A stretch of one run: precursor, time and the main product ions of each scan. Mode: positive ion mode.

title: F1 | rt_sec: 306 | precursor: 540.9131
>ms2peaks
121.024 / 95
152.998 / 182
154.002 / 66
181.065 / 74
182.082 / 67
200.952 / 220
202.953 / 111
210.068 / 406
211.071 / 111
226.070 / 67
274.031 / 129
285.097 / 66
352.948 / 716
353.006 / 67
353.948 / 153
354.945 / 833
355.950 / 107
356.938 / 121
379.033 / 702
380.033 / 245
381.031 / 1000
382.037 / 158
442.925 / 67
446.930 / 73
457.949 / 65
519.278 / 66
538.914 / 151
540.915 / 457

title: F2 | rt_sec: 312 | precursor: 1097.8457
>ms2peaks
147.081 / 45
280.178 / 44
354.853 / 47
401.261 / 42
424.176 / 44
429.420 / 48
468.493 / 47
490.085 / 44
538.913 / 466
539.918 / 143
540.914 / 1000
540.997 / 56
541.029 / 40
541.916 / 342
542.915 / 431
543.001 / 47
543.918 / 199
546.185 / 42
560.897 / 356
561.906 / 67
562.893 / 370
562.976 / 40
565.020 / 40
570.880 / 41
631.902 / 39
659.040 / 41
675.409 / 41
856.854 / 41

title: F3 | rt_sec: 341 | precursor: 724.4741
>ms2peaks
155.905 / 66
164.933 / 89
240.898 / 63
288.244 / 78
320.851 / 69
337.274 / 66
359.240 / 63
384.844 / 85
387.281 / 71
408.263 / 126
410.282 / 86
413.975 / 71
415.087 / 81
420.247 / 93
423.190 / 65
425.266 / 79
437.133 / 69
437.194 / 1000
438.198 / 295
438.257 / 110
443.125 / 82
444.683 / 86
459.011 / 74
497.240 / 101
516.031 / 66
541.878 / 66
656.875 / 70
658.886 / 118

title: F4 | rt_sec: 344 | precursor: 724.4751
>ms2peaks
106.051 / 62
140.072 / 59
157.081 / 62
189.162 / 58
191.130 / 67
262.096 / 73
291.102 / 64
357.133 / 68
358.731 / 78
366.841 / 59
382.900 / 63
383.181 / 67
415.213 / 70
419.721 / 63
426.484 / 58
437.195 / 1000
438.194 / 335
439.199 / 115
440.193 / 60
440.777 / 59
468.032 / 60
479.028 / 73
491.164 / 73
510.945 / 78
517.300 / 64
532.167 / 64
543.155 / 63
653.138 / 65

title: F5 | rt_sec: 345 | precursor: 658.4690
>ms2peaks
128.074 / 126
162.104 / 104
166.132 / 147
226.260 / 121
244.265 / 1000
245.266 / 219
261.170 / 104
265.175 / 98
303.229 / 117
309.212 / 91
352.072 / 124
371.179 / 102
373.142 / 108
386.101 / 109
393.152 / 104
418.968 / 102
419.253 / 148
423.431 / 113
437.196 / 180
438.195 / 93
448.262 / 91
455.220 / 108
464.226 / 100
464.702 / 96
475.931 / 111
486.260 / 93
565.086 / 104
655.406 / 111

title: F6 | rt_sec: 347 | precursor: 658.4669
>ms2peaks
84.045 / 116
111.934 / 84
138.058 / 81
144.929 / 92
168.960 / 79
196.129 / 100
244.264 / 1000
245.109 / 86
245.268 / 228
246.961 / 78
264.266 / 117
288.290 / 163
339.223 / 135
345.165 / 141
351.196 / 127
359.149 / 82
359.952 / 90
386.206 / 81
400.258 / 92
410.210 / 79
417.265 / 89
439.201 / 147
444.231 / 108
523.155 / 100
528.067 / 84
541.189 / 100
546.826 / 120
547.156 / 89

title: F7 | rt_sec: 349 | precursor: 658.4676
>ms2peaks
129.097 / 85
137.135 / 99
241.726 / 118
244.195 / 107
244.263 / 1000
245.264 / 136
261.183 / 93
262.898 / 88
274.883 / 87
278.985 / 90
288.287 / 111
290.926 / 82
291.204 / 82
310.274 / 98
311.127 / 91
327.116 / 88
337.205 / 84
339.263 / 90
349.154 / 101
363.123 / 88
400.191 / 91
419.234 / 101
437.202 / 220
438.191 / 104
446.215 / 94
462.185 / 108
511.400 / 93
592.119 / 84

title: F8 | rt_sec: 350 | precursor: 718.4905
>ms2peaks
116.073 / 72
168.103 / 72
184.075 / 120
204.919 / 57
214.111 / 85
220.148 / 56
304.210 / 63
304.286 / 1000
304.327 / 59
305.288 / 309
305.351 / 64
313.044 / 94
331.213 / 66
339.253 / 96
340.258 / 57
400.847 / 57
414.307 / 71
415.216 / 59
416.219 / 59
433.169 / 93
437.192 / 250
438.195 / 73
440.076 / 59
441.207 / 81
497.236 / 58
530.949 / 58
577.527 / 105
587.292 / 65

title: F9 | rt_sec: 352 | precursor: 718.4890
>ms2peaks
122.080 / 48
122.100 / 45
149.101 / 53
230.133 / 50
234.225 / 44
254.246 / 49
285.144 / 49
288.288 / 108
289.298 / 51
300.890 / 45
304.285 / 1000
305.289 / 239
311.706 / 46
322.198 / 45
337.231 / 82
370.352 / 66
409.128 / 48
412.254 / 45
431.136 / 57
437.141 / 49
437.192 / 139
438.198 / 75
438.239 / 50
488.213 / 50
576.512 / 48
577.520 / 119
578.517 / 54
643.840 / 60

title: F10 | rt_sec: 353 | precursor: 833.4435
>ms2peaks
82.946 / 28
86.093 / 27
135.004 / 27
140.178 / 31
184.073 / 182
186.078 / 27
278.271 / 32
322.812 / 28
354.882 / 27
396.940 / 28
397.158 / 28
402.309 / 31
419.235 / 43
420.241 / 27
423.232 / 25
437.194 / 1000
438.197 / 256
438.278 / 29
439.077 / 25
439.203 / 35
445.157 / 46
467.138 / 28
474.276 / 29
503.175 / 26
551.125 / 26
593.788 / 27
605.250 / 32
831.702 / 34

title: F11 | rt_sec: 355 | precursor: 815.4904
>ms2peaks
136.078 / 77
160.813 / 86
184.072 / 366
185.076 / 158
217.135 / 72
231.108 / 75
231.150 / 78
251.136 / 75
302.212 / 76
303.230 / 257
339.084 / 88
384.111 / 73
401.157 / 73
419.241 / 1000
420.251 / 155
421.245 / 146
422.434 / 82
423.176 / 169
437.194 / 299
437.253 / 104
438.195 / 99
439.140 / 115
444.109 / 84
533.175 / 197
534.170 / 107
582.753 / 86
631.572 / 77
672.802 / 80

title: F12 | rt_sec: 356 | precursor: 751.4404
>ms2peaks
48.994 / 44
119.083 / 100
135.077 / 69
168.065 / 44
184.075 / 52
280.231 / 42
288.298 / 50
304.290 / 111
310.927 / 49
335.230 / 47
337.234 / 50
338.162 / 53
338.241 / 42
346.318 / 48
354.246 / 45
363.214 / 42
371.861 / 48
385.211 / 42
389.220 / 45
398.792 / 44
417.227 / 50
420.015 / 52
437.194 / 1000
438.197 / 284
439.199 / 79
467.977 / 44
473.158 / 64
607.559 / 43

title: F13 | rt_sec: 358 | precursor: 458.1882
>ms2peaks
86.875 / 102
91.052 / 85
101.059 / 90
106.049 / 79
107.083 / 141
110.066 / 98
119.085 / 147
121.103 / 82
129.061 / 106
134.895 / 106
135.077 / 157
244.266 / 81
245.096 / 82
253.163 / 96
264.264 / 143
287.273 / 89
290.059 / 102
319.194 / 323
320.192 / 93
321.203 / 124
322.227 / 96
337.205 / 1000
338.211 / 278
339.234 / 113
342.173 / 79
356.226 / 78
375.099 / 79
415.197 / 79

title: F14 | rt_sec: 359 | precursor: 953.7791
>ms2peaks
75.079 / 67
225.943 / 67
288.288 / 1000
289.050 / 54
289.293 / 279
290.313 / 68
291.309 / 102
304.230 / 52
305.285 / 64
358.170 / 53
375.207 / 62
417.160 / 67
435.182 / 57
437.189 / 50
439.217 / 48
491.263 / 56
503.126 / 60
518.318 / 58
526.118 / 53
536.003 / 67
537.104 / 52
539.271 / 50
548.315 / 55
575.056 / 61
579.217 / 52
615.080 / 56
665.244 / 53
817.425 / 60

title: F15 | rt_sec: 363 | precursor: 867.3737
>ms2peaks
126.051 / 26
139.081 / 25
153.052 / 25
153.069 / 36
206.084 / 24
288.156 / 22
303.222 / 21
340.880 / 26
354.074 / 22
437.195 / 191
438.206 / 29
450.205 / 28
453.167 / 1000
453.267 / 25
453.520 / 26
454.173 / 343
455.173 / 154
456.169 / 42
456.316 / 25
593.092 / 28
604.558 / 23
605.547 / 34
606.558 / 25
607.555 / 25
641.099 / 26
667.646 / 31
668.746 / 24
680.248 / 22

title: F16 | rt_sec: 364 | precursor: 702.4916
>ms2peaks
47.029 / 50
100.078 / 53
112.012 / 49
120.079 / 36
130.061 / 39
135.112 / 37
155.085 / 38
187.098 / 46
217.188 / 39
229.205 / 47
231.159 / 41
263.140 / 41
268.260 / 188
269.260 / 76
286.275 / 281
286.346 / 43
287.274 / 70
288.290 / 1000
288.324 / 50
288.358 / 41
289.139 / 38
289.292 / 164
290.300 / 59
335.120 / 42
359.696 / 38
415.206 / 51
437.194 / 193
438.199 / 62

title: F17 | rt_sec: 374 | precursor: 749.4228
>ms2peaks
109.079 / 22
110.114 / 26
119.085 / 62
120.089 / 37
136.087 / 21
147.064 / 31
185.013 / 22
281.141 / 26
305.254 / 22
306.039 / 23
331.298 / 36
333.292 / 27
333.318 / 32
335.220 / 100
336.221 / 32
337.235 / 52
340.267 / 23
362.082 / 24
370.302 / 25
379.253 / 22
426.792 / 22
437.194 / 1000
437.259 / 63
438.196 / 193
439.198 / 37
453.167 / 40
605.545 / 35
606.541 / 26

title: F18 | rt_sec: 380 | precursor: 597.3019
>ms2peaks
95.087 / 77
98.105 / 76
107.083 / 110
121.103 / 69
125.092 / 81
145.106 / 69
155.010 / 73
176.103 / 68
179.121 / 78
189.181 / 70
192.959 / 66
217.199 / 66
237.069 / 66
261.032 / 124
263.233 / 102
279.190 / 70
282.164 / 115
282.208 / 65
314.262 / 76
337.274 / 1000
338.276 / 198
339.255 / 126
357.247 / 67
381.195 / 77
391.226 / 70
425.292 / 65
437.188 / 75
559.312 / 68

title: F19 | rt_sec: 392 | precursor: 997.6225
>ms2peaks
104.106 / 49
104.133 / 18
105.111 / 19
184.073 / 123
185.076 / 23
216.091 / 18
340.245 / 20
478.289 / 18
483.259 / 21
500.272 / 20
520.340 / 1000
520.423 / 26
520.552 / 17
521.343 / 253
522.255 / 20
522.348 / 79
523.356 / 19
524.276 / 68
524.359 / 18
526.282 / 23
526.332 / 20
542.320 / 50
543.326 / 34
544.322 / 30
568.313 / 19
630.653 / 23
634.628 / 22
703.867 / 21

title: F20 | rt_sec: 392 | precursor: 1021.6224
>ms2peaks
104.106 / 109
184.073 / 71
251.896 / 49
313.273 / 38
376.001 / 35
430.166 / 34
457.845 / 41
483.246 / 50
497.883 / 40
500.274 / 53
502.327 / 60
510.186 / 36
518.984 / 35
520.340 / 1000
520.417 / 68
521.270 / 41
521.345 / 330
522.341 / 147
523.340 / 40
524.273 / 67
542.322 / 379
543.323 / 197
544.338 / 523
545.339 / 99
545.446 / 45
546.335 / 47
566.314 / 51
954.464 / 33

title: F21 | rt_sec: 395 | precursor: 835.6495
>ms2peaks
104.105 / 164
125.003 / 25
144.073 / 24
146.980 / 23
176.108 / 29
184.073 / 281
185.074 / 48
310.229 / 26
332.321 / 24
337.135 / 25
353.279 / 27
383.246 / 25
396.211 / 28
457.309 / 32
502.326 / 93
503.319 / 29
505.232 / 33
520.339 / 1000
520.906 / 25
521.342 / 484
522.342 / 66
542.319 / 117
543.324 / 45
575.500 / 30
576.504 / 34
577.515 / 25
579.524 / 46
680.288 / 25

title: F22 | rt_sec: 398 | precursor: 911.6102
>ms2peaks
104.107 / 152
184.074 / 147
308.102 / 150
314.316 / 138
315.879 / 161
317.325 / 138
337.279 / 138
365.332 / 138
395.280 / 131
473.208 / 136
484.254 / 177
507.241 / 210
518.333 / 168
519.302 / 141
520.338 / 219
531.265 / 138
540.857 / 131
542.323 / 1000
542.413 / 237
543.326 / 217
544.339 / 677
544.388 / 127
545.342 / 177
566.321 / 175
566.449 / 136
583.292 / 131
631.273 / 147
654.573 / 150

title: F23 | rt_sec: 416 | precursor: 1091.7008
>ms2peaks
104.107 / 242
105.109 / 91
184.075 / 216
185.079 / 121
204.083 / 91
480.306 / 129
501.250 / 86
522.352 / 1000
522.467 / 101
523.352 / 139
524.359 / 101
536.371 / 81
544.334 / 295
545.346 / 151
552.343 / 111
554.944 / 104
558.541 / 95
570.352 / 982
570.865 / 85
571.360 / 502
572.376 / 113
583.996 / 98
585.390 / 80
592.340 / 83
625.455 / 158
837.673 / 91
1067.231 / 101
1091.706 / 396

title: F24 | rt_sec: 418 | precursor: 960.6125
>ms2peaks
173.025 / 45
184.073 / 113
297.866 / 50
308.292 / 59
339.289 / 237
339.350 / 56
340.360 / 44
354.755 / 52
395.223 / 50
419.248 / 64
462.294 / 165
472.385 / 49
474.509 / 53
480.308 / 1000
481.309 / 234
482.308 / 102
482.350 / 51
485.260 / 53
505.350 / 50
522.352 / 432
522.402 / 45
523.362 / 131
524.365 / 47
526.304 / 47
544.334 / 212
545.251 / 45
545.338 / 145
546.331 / 69

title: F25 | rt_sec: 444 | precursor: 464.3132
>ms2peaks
86.097 / 321
107.063 / 708
112.111 / 283
121.066 / 297
146.066 / 278
156.067 / 245
162.063 / 255
177.163 / 236
184.080 / 391
185.092 / 283
209.155 / 259
213.089 / 259
216.117 / 278
226.134 / 255
227.182 / 264
246.081 / 269
247.155 / 269
301.132 / 250
337.183 / 245
355.231 / 264
359.979 / 245
360.024 / 274
377.184 / 241
402.170 / 269
437.304 / 241
445.392 / 330
462.771 / 241
464.308 / 1000

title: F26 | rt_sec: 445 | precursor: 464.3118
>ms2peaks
91.058 / 636
98.033 / 504
102.057 / 463
111.046 / 587
115.049 / 554
116.070 / 488
133.085 / 504
142.997 / 496
156.078 / 537
171.065 / 512
173.140 / 488
175.150 / 479
186.080 / 455
194.138 / 603
199.095 / 1000
207.926 / 537
215.087 / 438
224.109 / 479
227.201 / 421
270.277 / 471
277.135 / 413
310.318 / 545
335.179 / 504
347.259 / 488
391.239 / 570
401.369 / 430
422.900 / 512
429.231 / 455

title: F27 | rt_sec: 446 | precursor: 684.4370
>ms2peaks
104.104 / 124
118.951 / 115
134.090 / 140
168.070 / 122
188.070 / 122
188.111 / 101
242.288 / 105
286.229 / 99
301.142 / 115
320.229 / 115
324.103 / 108
337.249 / 119
363.210 / 107
372.356 / 148
387.277 / 124
389.205 / 181
389.271 / 112
390.298 / 248
396.276 / 138
397.281 / 99
405.269 / 101
406.342 / 126
445.308 / 103
487.330 / 99
503.430 / 112
552.307 / 99
568.787 / 120
684.434 / 1000

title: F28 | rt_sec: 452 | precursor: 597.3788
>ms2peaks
84.086 / 66
127.032 / 54
184.073 / 132
215.093 / 66
265.170 / 52
294.217 / 55
298.328 / 60
300.257 / 53
301.140 / 455
301.184 / 54
302.142 / 152
306.155 / 52
313.270 / 58
319.164 / 67
319.225 / 1000
319.308 / 66
320.224 / 268
321.228 / 65
323.252 / 87
358.314 / 54
359.075 / 51
375.258 / 55
377.140 / 48
430.279 / 56
482.294 / 54
595.309 / 49
595.381 / 922
595.460 / 81

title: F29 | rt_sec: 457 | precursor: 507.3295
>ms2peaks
86.093 / 45
104.104 / 206
111.140 / 55
123.045 / 51
124.999 / 112
138.138 / 55
140.065 / 47
157.074 / 44
170.091 / 53
178.143 / 54
181.033 / 55
184.073 / 179
209.066 / 45
213.100 / 50
224.997 / 51
249.096 / 52
256.256 / 49
265.172 / 70
273.142 / 44
301.204 / 48
329.197 / 57
336.384 / 48
367.318 / 122
381.192 / 75
387.262 / 44
446.354 / 50
505.369 / 59
507.330 / 1000

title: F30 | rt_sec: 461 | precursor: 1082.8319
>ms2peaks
117.060 / 97
178.101 / 46
277.218 / 54
333.925 / 54
363.108 / 45
364.258 / 46
462.340 / 47
472.970 / 46
480.272 / 45
481.173 / 51
481.240 / 62
485.235 / 47
502.743 / 51
560.526 / 49
576.575 / 81
721.494 / 55
722.618 / 46
723.492 / 68
725.078 / 51
779.522 / 98
780.564 / 72
781.611 / 98
782.447 / 55
782.568 / 1000
783.572 / 321
784.578 / 151
785.577 / 89
833.550 / 50

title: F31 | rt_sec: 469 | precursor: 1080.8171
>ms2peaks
247.164 / 44
303.135 / 45
321.241 / 48
327.231 / 45
426.201 / 47
446.311 / 57
483.314 / 54
485.300 / 54
512.213 / 67
519.427 / 46
555.759 / 46
576.572 / 64
723.488 / 60
724.490 / 79
778.538 / 79
780.549 / 48
781.560 / 43
781.621 / 81
781.962 / 47
782.565 / 1000
782.664 / 113
783.391 / 44
783.443 / 51
783.574 / 429
784.577 / 114
785.486 / 44
810.587 / 50
831.557 / 50

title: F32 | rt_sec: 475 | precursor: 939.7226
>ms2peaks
184.075 / 37
186.077 / 39
221.128 / 25
321.241 / 94
322.276 / 27
342.206 / 23
343.222 / 1000
344.226 / 215
345.221 / 22
346.233 / 29
370.172 / 23
446.193 / 25
460.170 / 25
495.946 / 26
536.491 / 22
562.555 / 23
636.455 / 29
637.389 / 27
641.310 / 27
641.476 / 118
642.467 / 38
642.516 / 42
650.469 / 22
663.455 / 27
715.389 / 26
810.607 / 23
827.349 / 22
839.687 / 32

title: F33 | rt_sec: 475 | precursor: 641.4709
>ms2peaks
63.910 / 93
96.090 / 92
103.035 / 121
116.075 / 90
119.086 / 255
184.075 / 93
247.258 / 96
252.269 / 120
259.080 / 110
264.270 / 203
281.240 / 138
285.318 / 128
291.221 / 93
299.262 / 128
305.255 / 93
321.240 / 350
324.263 / 89
327.206 / 145
333.237 / 102
339.252 / 110
341.207 / 124
343.222 / 1000
343.291 / 97
344.227 / 433
345.237 / 302
346.243 / 110
347.253 / 327
348.248 / 127

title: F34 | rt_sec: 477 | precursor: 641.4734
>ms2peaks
76.038 / 145
97.116 / 150
117.094 / 156
118.090 / 143
119.085 / 147
148.119 / 169
200.129 / 145
207.107 / 182
252.267 / 154
253.182 / 139
264.268 / 404
265.267 / 215
282.282 / 210
299.256 / 312
309.261 / 147
321.239 / 553
322.249 / 239
327.193 / 158
341.217 / 139
343.221 / 1000
344.220 / 365
345.239 / 312
346.239 / 390
347.251 / 145
366.315 / 147
431.395 / 197
465.207 / 143
620.599 / 217

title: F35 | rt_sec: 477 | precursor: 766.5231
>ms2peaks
91.058 / 69
126.055 / 99
145.089 / 83
163.149 / 78
184.073 / 1000
184.102 / 210
185.076 / 240
185.200 / 91
186.080 / 293
201.891 / 70
204.088 / 142
204.114 / 87
264.268 / 98
278.109 / 75
337.227 / 74
341.304 / 77
342.304 / 74
459.186 / 77
466.521 / 88
467.372 / 226
471.220 / 120
471.320 / 87
589.481 / 178
627.536 / 338
628.542 / 161
629.545 / 76
762.597 / 129
763.596 / 87

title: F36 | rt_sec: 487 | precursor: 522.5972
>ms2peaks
88.086 / 182
102.089 / 135
104.105 / 108
112.929 / 108
123.115 / 132
124.081 / 111
175.145 / 122
184.074 / 432
185.168 / 144
233.158 / 214
234.195 / 118
239.125 / 115
255.239 / 108
264.266 / 130
270.280 / 262
270.316 / 123
271.283 / 141
272.283 / 109
277.176 / 172
298.313 / 188
323.195 / 108
335.251 / 123
342.060 / 102
411.734 / 106
425.406 / 115
518.130 / 104
520.438 / 153
522.599 / 1000

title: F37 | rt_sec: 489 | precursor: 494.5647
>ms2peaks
109.113 / 98
121.066 / 140
133.101 / 82
165.091 / 68
183.123 / 87
184.074 / 148
195.125 / 85
227.071 / 75
229.187 / 94
235.154 / 71
242.280 / 147
249.193 / 85
277.195 / 76
281.130 / 93
285.107 / 72
349.228 / 72
361.315 / 72
379.366 / 93
383.317 / 85
393.214 / 80
413.777 / 72
433.293 / 80
437.199 / 78
437.319 / 96
477.372 / 69
479.355 / 76
492.284 / 72
494.565 / 1000

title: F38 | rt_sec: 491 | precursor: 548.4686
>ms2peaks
88.075 / 102
114.041 / 116
119.084 / 106
133.069 / 179
166.133 / 104
180.064 / 129
184.075 / 152
184.095 / 118
187.009 / 102
219.174 / 1000
226.260 / 104
231.012 / 146
253.103 / 133
259.138 / 131
270.279 / 538
270.316 / 237
285.215 / 108
288.291 / 208
291.233 / 112
337.275 / 106
363.211 / 112
369.340 / 125
370.272 / 118
377.220 / 202
486.304 / 110
545.382 / 110
545.754 / 108
548.464 / 855

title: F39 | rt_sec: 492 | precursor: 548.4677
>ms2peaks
88.073 / 381
102.091 / 125
104.108 / 212
119.089 / 132
133.071 / 125
149.021 / 141
166.058 / 149
184.072 / 398
184.101 / 177
197.096 / 130
215.011 / 147
219.175 / 552
220.174 / 245
270.279 / 1000
288.339 / 139
289.295 / 125
293.195 / 147
300.253 / 130
307.227 / 188
325.275 / 145
332.144 / 123
347.244 / 139
352.271 / 139
427.245 / 125
457.378 / 141
474.403 / 186
545.322 / 136
548.468 / 946

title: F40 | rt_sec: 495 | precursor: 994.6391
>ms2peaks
174.094 / 179
185.953 / 186
223.107 / 186
311.260 / 250
314.206 / 276
325.188 / 183
326.247 / 256
346.118 / 186
346.248 / 221
370.356 / 179
391.285 / 202
538.307 / 196
553.311 / 218
574.400 / 202
605.553 / 231
606.566 / 179
611.226 / 189
618.437 / 295
636.441 / 279
648.616 / 343
668.658 / 256
685.452 / 535
768.462 / 256
782.570 / 215
845.539 / 208
895.622 / 199
964.543 / 224
994.640 / 1000

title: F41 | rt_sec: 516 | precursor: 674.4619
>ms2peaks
163.110 / 145
184.074 / 430
219.175 / 83
241.123 / 87
260.175 / 78
264.273 / 120
265.279 / 99
267.123 / 899
268.124 / 202
323.185 / 1000
324.189 / 143
351.256 / 85
353.267 / 96
367.195 / 82
377.189 / 84
379.254 / 184
394.333 / 140
415.180 / 394
416.174 / 173
433.184 / 262
434.192 / 143
471.237 / 389
472.249 / 118
489.247 / 461
490.252 / 135
527.297 / 496
545.309 / 295
583.357 / 115

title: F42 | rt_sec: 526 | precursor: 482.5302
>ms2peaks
93.074 / 113
104.000 / 141
106.102 / 135
109.103 / 137
110.066 / 146
131.033 / 131
141.062 / 107
184.070 / 178
186.077 / 135
215.044 / 190
241.268 / 135
254.282 / 196
255.305 / 117
268.302 / 123
270.279 / 146
272.291 / 123
282.324 / 323
284.212 / 109
286.337 / 141
322.345 / 113
375.337 / 202
421.336 / 109
439.405 / 196
451.221 / 129
464.523 / 180
466.351 / 129
480.544 / 253
482.529 / 1000

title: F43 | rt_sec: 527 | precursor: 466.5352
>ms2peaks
101.027 / 97
111.117 / 79
116.070 / 120
118.083 / 91
119.088 / 99
127.039 / 78
129.086 / 94
131.086 / 107
132.102 / 95
140.067 / 83
146.075 / 87
159.092 / 92
161.136 / 91
173.093 / 78
182.064 / 76
188.067 / 94
188.114 / 108
205.095 / 115
240.266 / 78
243.143 / 91
244.213 / 91
254.274 / 108
268.272 / 129
279.230 / 95
295.292 / 81
393.289 / 79
423.279 / 81
466.532 / 1000

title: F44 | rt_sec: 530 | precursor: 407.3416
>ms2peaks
86.100 / 74
87.098 / 89
97.068 / 85
105.068 / 111
118.083 / 88
147.114 / 79
152.153 / 70
165.157 / 81
183.079 / 75
184.074 / 487
184.122 / 71
213.872 / 97
215.150 / 77
224.177 / 77
243.204 / 74
264.266 / 324
265.267 / 125
291.227 / 81
292.229 / 92
359.284 / 93
368.384 / 133
375.364 / 76
382.410 / 74
391.253 / 99
405.248 / 183
405.297 / 292
405.342 / 70
407.341 / 1000

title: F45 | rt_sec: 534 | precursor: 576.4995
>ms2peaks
125.073 / 124
127.165 / 112
140.044 / 159
141.050 / 112
149.131 / 112
163.123 / 122
166.097 / 126
172.062 / 130
181.135 / 128
184.076 / 211
219.176 / 521
220.175 / 114
220.207 / 130
221.114 / 116
227.194 / 130
298.309 / 388
299.321 / 215
300.317 / 198
303.126 / 116
307.265 / 128
345.317 / 112
400.339 / 138
417.209 / 114
439.383 / 145
480.244 / 114
548.260 / 118
558.571 / 128
576.500 / 1000

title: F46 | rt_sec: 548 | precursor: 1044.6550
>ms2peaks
116.066 / 154
184.077 / 162
229.112 / 154
281.037 / 159
326.257 / 164
396.264 / 146
442.281 / 182
466.323 / 263
487.216 / 162
508.573 / 151
521.500 / 169
574.409 / 159
598.430 / 154
685.445 / 205
685.494 / 194
686.451 / 270
687.463 / 404
688.458 / 205
689.471 / 159
760.587 / 189
810.608 / 151
926.628 / 192
1021.692 / 348
1039.697 / 937
1040.703 / 543
1042.670 / 149
1042.717 / 162
1044.657 / 1000

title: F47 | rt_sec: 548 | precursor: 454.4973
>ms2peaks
77.040 / 176
93.068 / 199
95.088 / 219
99.045 / 184
114.096 / 161
121.062 / 176
121.110 / 170
130.159 / 176
133.098 / 164
140.067 / 161
141.123 / 161
151.108 / 176
189.127 / 164
199.141 / 170
199.245 / 164
226.252 / 280
240.195 / 161
258.276 / 182
282.318 / 210
293.260 / 179
310.351 / 300
312.285 / 340
326.310 / 202
408.067 / 190
414.217 / 202
418.041 / 161
452.523 / 167
454.495 / 1000

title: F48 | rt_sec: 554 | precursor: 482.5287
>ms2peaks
68.089 / 64
97.098 / 95
98.098 / 55
99.102 / 56
101.073 / 65
116.054 / 60
123.060 / 53
125.113 / 52
165.101 / 56
173.119 / 53
213.068 / 54
214.085 / 55
226.254 / 172
227.263 / 56
230.242 / 113
236.039 / 56
242.279 / 58
245.112 / 54
254.284 / 344
258.278 / 137
282.317 / 132
313.238 / 59
326.283 / 73
439.134 / 60
464.519 / 167
465.526 / 107
480.547 / 365
482.527 / 1000

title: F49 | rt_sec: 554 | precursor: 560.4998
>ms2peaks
89.106 / 220
109.104 / 119
133.103 / 115
165.020 / 98
171.054 / 113
183.112 / 120
184.074 / 89
199.222 / 89
227.175 / 92
231.181 / 94
234.113 / 105
245.184 / 103
263.159 / 103
272.125 / 105
310.181 / 117
370.261 / 124
391.274 / 108
421.299 / 105
425.336 / 103
441.495 / 106
455.021 / 155
470.431 / 96
478.402 / 112
516.560 / 99
529.497 / 91
543.360 / 105
558.435 / 131
560.504 / 1000

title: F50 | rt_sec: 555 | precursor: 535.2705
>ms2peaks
82.062 / 25
97.102 / 19
112.033 / 21
119.086 / 16
121.099 / 46
125.004 / 17
131.086 / 21
182.185 / 17
219.173 / 31
220.186 / 20
252.271 / 103
253.055 / 21
253.081 / 17
256.260 / 61
264.269 / 1000
265.269 / 32
282.280 / 190
283.282 / 24
397.370 / 29
447.214 / 24
469.414 / 16
502.495 / 24
507.270 / 28
520.506 / 18
532.404 / 18
532.477 / 22
533.415 / 23
535.271 / 203

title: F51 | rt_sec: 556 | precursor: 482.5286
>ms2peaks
97.100 / 62
101.025 / 60
110.068 / 57
124.107 / 55
133.847 / 53
151.083 / 55
175.144 / 68
226.251 / 54
230.254 / 59
240.238 / 59
254.284 / 295
255.284 / 62
258.279 / 131
259.284 / 57
276.179 / 55
282.314 / 86
286.118 / 56
286.304 / 78
296.341 / 61
326.297 / 102
327.280 / 56
369.430 / 60
393.198 / 67
464.519 / 139
465.522 / 132
466.507 / 59
480.550 / 287
482.529 / 1000

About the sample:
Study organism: Homo sapiens
Instrument: maXis
Study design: Co-cultures of cystic fibrosis sputum samples with fermented food samples were grown in the WinCF system. Designs include fermented foods alone, sputum alone, sputum with food, and fermented foods at varying pH.
Material: fermented food
Food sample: FF13
Project: CF Sputum vs. Food
